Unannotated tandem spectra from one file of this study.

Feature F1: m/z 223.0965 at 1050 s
BEGIN PEAKS
	191.071	100
	192.079	81
	223.096	80
	177.060	44
	163.076	42
	205.087	36
	179.072	27
	190.063	22
	161.060	21
	193.085	16
	165.055	15
	195.103	14
	147.045	14
	180.077	13
	194.097	13
	160.061	12
	178.063	10
	207.067	10
	167.071	10
	151.076	9
	133.056	8
	176.041	8
	164.079	8
	152.026	6
	152.048	6
	162.066	6
	208.073	6
	206.092	5
END PEAKS
